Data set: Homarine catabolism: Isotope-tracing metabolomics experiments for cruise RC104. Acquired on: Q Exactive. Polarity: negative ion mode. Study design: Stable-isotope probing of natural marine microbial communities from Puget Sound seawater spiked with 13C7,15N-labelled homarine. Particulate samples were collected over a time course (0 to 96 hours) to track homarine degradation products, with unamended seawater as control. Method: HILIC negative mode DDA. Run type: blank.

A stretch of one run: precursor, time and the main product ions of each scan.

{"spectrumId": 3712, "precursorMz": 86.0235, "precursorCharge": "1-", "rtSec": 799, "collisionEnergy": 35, "ms2": [[59.0118,11],[71.9019,13],[76.9226,15],[86.0235,100]]}

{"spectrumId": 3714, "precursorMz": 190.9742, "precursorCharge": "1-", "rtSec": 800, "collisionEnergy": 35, "ms2": [[74.9927,1],[90.9701,2],[132.9833,2],[150.9585,1],[164.9386,4],[190.9742,100]]}

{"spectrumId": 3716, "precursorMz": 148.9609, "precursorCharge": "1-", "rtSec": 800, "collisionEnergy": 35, "ms2": [[74.9926,60],[75.9933,1],[148.9610,100]]}

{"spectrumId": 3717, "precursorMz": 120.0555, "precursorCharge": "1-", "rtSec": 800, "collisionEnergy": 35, "ms2": [[61.9872,2],[65.0133,3],[65.9974,2],[79.0289,4],[105.0321,1],[120.0556,100]]}

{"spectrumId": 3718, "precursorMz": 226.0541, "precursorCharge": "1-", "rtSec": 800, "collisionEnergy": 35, "ms2": [[57.0334,79],[63.9612,4],[74.9926,4],[79.0885,2],[92.0493,10],[93.0337,2],[105.9985,2],[141.0006,21],[156.0116,100],[157.0509,2],[180.8238,2],[218.7879,7],[226.0541,50]]}

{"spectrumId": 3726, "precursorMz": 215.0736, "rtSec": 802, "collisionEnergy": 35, "ms2": [[65.9570,11],[66.9649,24],[74.9926,3],[92.0493,3],[93.0527,3],[132.9831,3],[138.0386,3],[142.9964,4],[143.9998,6],[144.0081,5],[147.1000,9],[148.9610,20],[149.1156,12],[159.0107,3],[174.9404,5],[188.9533,2],[192.9509,4],[215.0737,100]]}

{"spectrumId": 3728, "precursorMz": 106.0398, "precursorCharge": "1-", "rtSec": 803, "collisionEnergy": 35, "ms2": [[59.9953,1],[64.0181,12],[65.0133,17],[69.9742,1],[103.9188,1],[106.0399,100]]}

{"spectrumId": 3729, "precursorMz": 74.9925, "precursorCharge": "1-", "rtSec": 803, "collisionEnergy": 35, "ms2": [[74.9926,100]]}

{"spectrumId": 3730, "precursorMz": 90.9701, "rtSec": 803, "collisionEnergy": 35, "ms2": [[50.0024,3],[50.9708,1],[59.9660,1],[64.0181,1],[70.0159,1],[73.0484,1],[74.9895,8],[90.9701,100]]}

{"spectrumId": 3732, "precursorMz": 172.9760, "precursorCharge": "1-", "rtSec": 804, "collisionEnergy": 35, "ms2": [[65.0133,4],[74.9926,49],[90.9702,13],[91.0289,3],[106.0398,2],[119.0240,3],[131.0354,2],[132.0557,6],[132.9833,100],[133.9841,3],[146.0351,5],[146.0716,3],[154.9464,14],[154.9591,4],[172.9761,87]]}

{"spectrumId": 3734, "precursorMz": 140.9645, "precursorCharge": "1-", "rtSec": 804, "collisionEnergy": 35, "ms2": [[63.9612,4],[74.9926,100],[75.9934,3]]}

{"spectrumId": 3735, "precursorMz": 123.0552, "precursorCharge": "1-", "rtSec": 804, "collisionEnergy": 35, "ms2": [[55.9987,6],[58.0286,13],[62.9653,6],[64.0180,14],[65.0133,9],[81.0446,100],[82.0285,21],[95.0600,6],[95.8575,6],[96.0442,5],[123.0553,91]]}

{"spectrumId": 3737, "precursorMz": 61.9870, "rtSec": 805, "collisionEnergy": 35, "ms2": [[61.9872,100],[61.9952,23]]}

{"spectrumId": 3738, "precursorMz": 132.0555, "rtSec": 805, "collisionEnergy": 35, "ms2": [[50.0025,3],[58.0286,3],[64.0181,8],[65.0133,14],[67.0290,60],[74.9926,33],[75.0075,5],[81.0447,17],[90.0334,4],[91.0290,100],[92.0480,3],[105.0448,33],[115.0024,5],[132.0558,90]]}

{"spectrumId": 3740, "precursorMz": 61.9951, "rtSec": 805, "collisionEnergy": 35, "ms2": [[61.9872,100],[61.9952,24]]}

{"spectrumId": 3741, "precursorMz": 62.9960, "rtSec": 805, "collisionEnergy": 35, "ms2": [[62.9962,100]]}

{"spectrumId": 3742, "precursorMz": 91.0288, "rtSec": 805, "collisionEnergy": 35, "ms2": [[50.0024,24],[59.9661,9],[74.9896,48],[91.0289,100]]}

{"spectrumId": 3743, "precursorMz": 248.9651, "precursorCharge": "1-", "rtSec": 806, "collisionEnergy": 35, "ms2": [[74.9926,6],[83.0713,2],[87.0652,2],[96.9967,2],[190.9743,4],[203.9829,2],[208.9347,2],[208.9490,6],[216.0027,7],[216.0163,8],[222.9296,11],[230.9548,5],[235.9334,4],[248.9635,100]]}

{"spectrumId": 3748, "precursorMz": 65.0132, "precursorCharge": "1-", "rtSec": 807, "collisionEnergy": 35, "ms2": [[64.0055,3],[64.9691,1],[65.0133,100]]}

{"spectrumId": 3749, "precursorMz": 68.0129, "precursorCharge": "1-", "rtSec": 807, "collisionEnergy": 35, "ms2": [[50.0024,44],[65.9974,4],[68.0130,100]]}

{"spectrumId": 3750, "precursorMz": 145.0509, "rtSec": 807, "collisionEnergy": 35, "ms2": [[60.8914,5],[64.0185,6],[65.0133,5],[77.0134,11],[89.9720,5],[96.0304,5],[105.0323,6],[118.0400,100],[145.0508,37]]}

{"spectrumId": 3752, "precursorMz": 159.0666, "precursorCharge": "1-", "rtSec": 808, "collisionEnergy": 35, "ms2": [[61.9871,8],[65.0133,48],[74.9926,84],[76.9900,24],[78.9177,100],[91.0289,10],[92.9662,7],[93.0526,14],[97.0282,11],[106.0399,68],[115.0388,8],[115.0752,11],[118.0399,23],[119.0479,16],[132.0556,44],[132.9834,21],[135.9817,18],[159.0667,57]]}

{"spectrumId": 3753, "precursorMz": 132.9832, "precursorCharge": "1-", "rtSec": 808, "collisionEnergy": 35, "ms2": [[65.0134,1],[71.0127,2],[74.9926,8],[75.0075,1],[89.0232,1],[91.0289,1],[92.0323,1],[93.0001,3],[106.0399,1],[115.0026,4],[132.9834,100]]}

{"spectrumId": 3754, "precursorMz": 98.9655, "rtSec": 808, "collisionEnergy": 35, "ms2": [[81.9118,82],[82.9530,100],[85.0231,85]]}

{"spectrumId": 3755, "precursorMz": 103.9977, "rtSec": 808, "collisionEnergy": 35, "ms2": [[50.4814,24],[58.4510,20],[60.0078,100],[63.8683,23],[66.5075,25],[69.3115,24],[69.4222,29],[70.8528,20],[70.9462,28],[72.4718,26],[75.6904,27],[75.7315,27],[78.5467,24],[79.2136,34],[86.5387,26]]}

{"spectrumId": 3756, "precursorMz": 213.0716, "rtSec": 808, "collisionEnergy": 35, "ms2": [[63.9612,49],[64.9691,100],[65.9685,7],[66.9649,4],[92.0494,15],[93.0527,18],[136.0428,13],[137.0463,9],[141.0006,16],[142.0042,24],[146.0966,5],[147.0999,41],[148.1122,9],[149.1156,56],[156.0117,7],[157.0154,11]]}

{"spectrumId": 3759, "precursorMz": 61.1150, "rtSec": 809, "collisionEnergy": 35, "ms2": [[60.9919,100]]}

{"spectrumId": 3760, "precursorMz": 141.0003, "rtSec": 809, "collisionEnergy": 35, "ms2": [[63.9613,5],[74.9926,100],[75.9934,4],[141.0005,6]]}

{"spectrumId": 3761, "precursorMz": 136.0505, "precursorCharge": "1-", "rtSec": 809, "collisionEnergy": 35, "ms2": [[50.0026,16],[56.0056,14],[63.9612,20],[67.0290,35],[81.0447,25],[94.0400,24],[95.0239,31],[96.0317,48],[106.0400,45],[108.9509,17],[109.0399,23],[118.0401,33],[136.0507,100]]}

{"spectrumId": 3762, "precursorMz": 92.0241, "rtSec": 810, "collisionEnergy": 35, "ms2": [[50.0024,10],[56.9945,3],[65.0133,100],[65.9973,3],[66.0818,3],[70.9570,2],[75.9891,4],[92.0242,65]]}

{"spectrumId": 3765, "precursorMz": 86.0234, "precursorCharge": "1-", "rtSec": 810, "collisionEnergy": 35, "ms2": [[59.0168,10],[61.1212,9],[66.4671,10],[68.1376,11],[69.2497,10],[72.0089,10],[79.3912,9],[82.5357,9],[86.0235,100]]}

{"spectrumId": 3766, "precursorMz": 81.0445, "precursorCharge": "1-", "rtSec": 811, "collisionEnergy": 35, "ms2": [[54.9974,1],[64.0181,4],[65.0133,17],[78.9579,4],[81.0446,100]]}

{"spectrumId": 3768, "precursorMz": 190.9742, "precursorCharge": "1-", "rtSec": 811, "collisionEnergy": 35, "ms2": [[90.9701,2],[132.9833,2],[150.9585,1],[164.9386,4],[190.9742,100]]}

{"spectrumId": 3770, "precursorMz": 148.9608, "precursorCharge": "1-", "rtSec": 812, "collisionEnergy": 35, "ms2": [[74.9926,57],[75.9934,1],[106.0398,1],[148.9609,100]]}

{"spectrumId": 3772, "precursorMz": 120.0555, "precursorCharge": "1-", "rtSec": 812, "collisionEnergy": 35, "ms2": [[61.9871,3],[65.0132,3],[79.0289,4],[93.0084,2],[93.0445,1],[107.0730,1],[107.0769,1],[112.9027,1],[120.0556,100]]}

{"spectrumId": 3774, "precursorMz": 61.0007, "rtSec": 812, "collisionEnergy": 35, "ms2": [[60.9919,100]]}

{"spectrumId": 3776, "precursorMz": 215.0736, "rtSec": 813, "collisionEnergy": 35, "ms2": [[65.9570,11],[66.9649,24],[74.9926,3],[92.0493,3],[93.0527,5],[132.9833,3],[138.0387,3],[142.9965,4],[144.0000,4],[144.0080,5],[147.0999,9],[148.9610,20],[149.1156,15],[159.0107,2],[174.9404,5],[188.9533,2],[192.9513,3],[215.0737,100]]}

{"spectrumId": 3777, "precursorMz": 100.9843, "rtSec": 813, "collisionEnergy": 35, "ms2": [[56.9945,8],[58.0286,24],[60.9918,8],[68.9836,7],[74.9926,100],[78.8799,6]]}

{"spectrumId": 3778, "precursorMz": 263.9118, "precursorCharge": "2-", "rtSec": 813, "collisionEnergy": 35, "ms2": [[202.9474,16],[203.4480,13],[215.9372,46],[217.1385,26],[224.9425,100],[225.4429,45],[228.9270,29],[237.4223,15],[237.9204,14],[237.9324,90],[238.4331,32],[250.4115,23],[250.9089,35],[250.9230,65],[251.4228,23],[259.4285,22],[259.9275,39],[263.9112,22]]}

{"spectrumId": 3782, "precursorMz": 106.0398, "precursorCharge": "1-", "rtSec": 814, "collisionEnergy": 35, "ms2": [[59.9952,1],[64.0181,11],[65.0133,15],[79.0289,1],[103.9191,1],[106.0399,100]]}

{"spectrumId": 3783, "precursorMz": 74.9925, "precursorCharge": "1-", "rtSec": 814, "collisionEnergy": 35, "ms2": [[74.9926,100]]}

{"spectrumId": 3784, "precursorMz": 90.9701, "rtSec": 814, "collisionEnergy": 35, "ms2": [[50.0024,1],[59.9661,1],[64.0178,1],[64.0250,1],[68.9663,1],[70.0236,1],[73.0648,1],[73.1077,1],[74.9896,8],[90.9701,100]]}

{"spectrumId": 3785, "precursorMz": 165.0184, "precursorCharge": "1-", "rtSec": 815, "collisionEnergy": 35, "ms2": [[77.0384,3],[79.9561,2],[82.0398,7],[90.9701,22],[121.0283,100],[149.0086,7],[165.0188,8]]}

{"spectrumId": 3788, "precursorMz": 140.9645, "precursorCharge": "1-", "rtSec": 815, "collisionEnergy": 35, "ms2": [[63.9613,7],[74.9926,100]]}

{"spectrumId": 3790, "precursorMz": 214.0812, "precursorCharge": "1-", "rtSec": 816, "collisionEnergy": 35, "ms2": [[63.9613,6],[64.9690,12],[65.9570,47],[65.9655,6],[66.9648,100],[92.0493,29],[93.0333,3],[136.0229,3],[138.0385,22],[142.9964,41],[146.0966,39],[148.1122,61],[150.1190,8],[158.0075,20],[214.0801,65]]}

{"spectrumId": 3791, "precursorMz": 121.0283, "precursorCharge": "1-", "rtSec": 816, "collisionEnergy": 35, "ms2": [[55.0658,10],[55.9180,10],[65.9973,25],[75.0282,9],[79.0289,16],[93.0334,49],[94.0397,10],[94.9918,36],[110.0345,10],[121.0284,100]]}

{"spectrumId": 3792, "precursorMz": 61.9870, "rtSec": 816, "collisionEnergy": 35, "ms2": [[61.9872,100],[61.9952,25]]}

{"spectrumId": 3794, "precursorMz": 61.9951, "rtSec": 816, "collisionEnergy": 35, "ms2": [[61.9872,100],[61.9952,24]]}

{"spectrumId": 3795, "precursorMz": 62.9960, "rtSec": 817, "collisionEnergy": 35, "ms2": [[60.9919,1],[62.9961,100]]}

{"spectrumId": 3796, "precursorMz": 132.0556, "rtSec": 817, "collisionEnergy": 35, "ms2": [[64.0181,7],[65.0116,3],[65.0132,17],[67.0289,75],[71.0127,9],[74.9926,30],[75.0077,4],[81.0446,20],[83.8713,3],[89.0233,3],[90.0336,4],[91.0289,100],[93.0003,5],[103.1180,3],[105.0445,25],[115.0024,9],[129.1688,3],[132.0556,84]]}

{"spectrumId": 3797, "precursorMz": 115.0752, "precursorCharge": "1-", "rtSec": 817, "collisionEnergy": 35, "ms2": [[51.0782,5],[58.0286,5],[71.0126,17],[71.0490,11],[73.0396,12],[74.9926,44],[79.0128,5],[79.0543,5],[79.0592,5],[80.9287,5],[115.0753,100]]}

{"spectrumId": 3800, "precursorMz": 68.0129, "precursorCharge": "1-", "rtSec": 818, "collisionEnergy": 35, "ms2": [[50.0024,35],[65.9973,2],[68.0130,100]]}

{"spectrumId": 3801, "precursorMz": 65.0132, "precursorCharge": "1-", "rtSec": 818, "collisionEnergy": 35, "ms2": [[64.0055,2],[64.9691,2],[65.0133,100]]}

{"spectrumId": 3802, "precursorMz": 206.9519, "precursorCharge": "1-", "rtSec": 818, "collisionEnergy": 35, "ms2": [[74.9927,1],[132.9834,7],[148.9608,1],[188.9415,1],[206.9520,100]]}

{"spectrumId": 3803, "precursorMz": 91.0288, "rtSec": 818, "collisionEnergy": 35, "ms2": [[50.0024,22],[56.9369,4],[59.9660,7],[74.9896,54],[91.0290,100]]}

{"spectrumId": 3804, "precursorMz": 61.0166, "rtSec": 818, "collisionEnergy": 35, "ms2": [[60.9919,100]]}

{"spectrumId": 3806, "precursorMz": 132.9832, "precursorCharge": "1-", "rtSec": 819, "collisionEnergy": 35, "ms2": [[65.0133,1],[71.0125,2],[74.9925,8],[75.0075,2],[89.0231,1],[91.0288,1],[93.0002,3],[106.0398,1],[115.0024,3],[132.9833,100]]}

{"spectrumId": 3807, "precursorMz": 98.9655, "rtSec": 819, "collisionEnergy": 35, "ms2": [[82.9266,64],[82.9529,100]]}

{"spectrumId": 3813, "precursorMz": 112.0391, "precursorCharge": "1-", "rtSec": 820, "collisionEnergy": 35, "ms2": [[51.6832,41],[54.6579,44],[55.0075,49],[60.7713,39],[66.6085,41],[66.6490,42],[72.5075,37],[72.5444,48],[75.8092,39],[79.2489,47],[83.0531,39],[106.2517,44],[107.3500,40],[109.1996,41],[112.0392,100]]}

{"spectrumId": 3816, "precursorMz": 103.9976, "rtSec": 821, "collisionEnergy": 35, "ms2": [[60.0079,100],[65.0739,28],[85.0009,32]]}

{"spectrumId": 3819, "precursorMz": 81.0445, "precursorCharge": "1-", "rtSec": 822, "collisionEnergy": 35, "ms2": [[51.9951,1],[64.0181,6],[65.0133,19],[78.9578,4],[81.0446,100]]}

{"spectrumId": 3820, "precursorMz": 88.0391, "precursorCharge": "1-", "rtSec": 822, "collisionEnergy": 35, "ms2": [[53.2470,15],[53.6401,16],[63.8012,15],[67.7013,15],[70.7229,15],[71.4218,15],[72.3791,17],[72.5053,17],[76.5106,14],[79.2365,15],[88.0391,100]]}

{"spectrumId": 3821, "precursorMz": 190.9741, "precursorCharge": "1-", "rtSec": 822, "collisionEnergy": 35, "ms2": [[74.9925,1],[90.9701,2],[132.9833,2],[150.9584,2],[164.9386,5],[190.9742,100]]}

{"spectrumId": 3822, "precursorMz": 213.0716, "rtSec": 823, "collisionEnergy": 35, "ms2": [[63.9612,49],[64.9690,100],[65.9684,7],[66.9648,3],[92.0493,16],[93.0527,17],[136.0428,13],[137.0463,8],[141.0005,17],[142.0041,23],[146.0968,5],[147.0999,37],[148.1122,7],[149.1155,60],[156.0116,8],[157.0153,12]]}

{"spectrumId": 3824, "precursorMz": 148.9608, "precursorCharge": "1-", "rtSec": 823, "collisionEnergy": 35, "ms2": [[74.9926,58],[148.9610,100]]}

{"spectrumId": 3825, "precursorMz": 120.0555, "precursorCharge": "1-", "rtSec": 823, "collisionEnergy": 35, "ms2": [[58.9075,2],[61.9871,3],[65.9973,2],[77.8889,2],[79.0289,2],[93.0331,2],[93.0444,2],[93.0773,2],[114.8539,2],[120.0556,100]]}

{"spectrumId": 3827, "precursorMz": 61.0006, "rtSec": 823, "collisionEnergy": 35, "ms2": [[60.9919,100]]}

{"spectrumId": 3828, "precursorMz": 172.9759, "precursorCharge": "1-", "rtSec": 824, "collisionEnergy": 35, "ms2": [[65.0132,2],[74.9926,48],[90.9701,14],[91.0289,2],[132.0560,5],[132.9833,100],[133.9840,3],[146.0350,3],[154.9465,12],[154.9588,4],[172.9760,80]]}

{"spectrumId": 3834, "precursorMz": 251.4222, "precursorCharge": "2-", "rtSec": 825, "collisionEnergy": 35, "ms2": [[202.9476,24],[203.4479,22],[203.9473,27],[215.9373,57],[216.4375,93],[216.9365,27],[224.9419,59],[225.4425,100],[225.9415,74],[237.9199,24],[237.9326,54],[238.4050,29],[238.4329,71],[238.9037,23],[238.9310,60],[251.4225,29],[276.9425,55],[277.9432,37]]}

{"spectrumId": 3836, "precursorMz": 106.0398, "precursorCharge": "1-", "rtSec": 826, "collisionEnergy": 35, "ms2": [[59.9953,1],[64.0181,11],[65.0133,15],[106.0399,100]]}

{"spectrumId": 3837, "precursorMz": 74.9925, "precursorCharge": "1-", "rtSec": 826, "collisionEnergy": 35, "ms2": [[74.9926,100]]}

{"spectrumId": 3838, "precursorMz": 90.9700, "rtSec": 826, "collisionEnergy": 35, "ms2": [[50.0024,3],[51.0124,1],[63.9832,1],[64.0055,1],[67.0267,1],[73.0649,1],[74.9895,7],[88.8843,1],[90.9702,100]]}

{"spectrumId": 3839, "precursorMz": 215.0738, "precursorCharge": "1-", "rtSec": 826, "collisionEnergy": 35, "ms2": [[65.9570,12],[66.9648,21],[74.9926,3],[93.0528,4],[132.9833,4],[138.0386,3],[139.0415,2],[142.9962,4],[143.9998,5],[144.0081,5],[147.0998,8],[148.9609,18],[149.1156,13],[159.0109,3],[174.9404,6],[188.9541,2],[192.9510,4],[215.0735,100]]}

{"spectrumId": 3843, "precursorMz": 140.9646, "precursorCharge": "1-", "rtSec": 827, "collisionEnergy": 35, "ms2": [[63.9612,6],[74.9926,100]]}
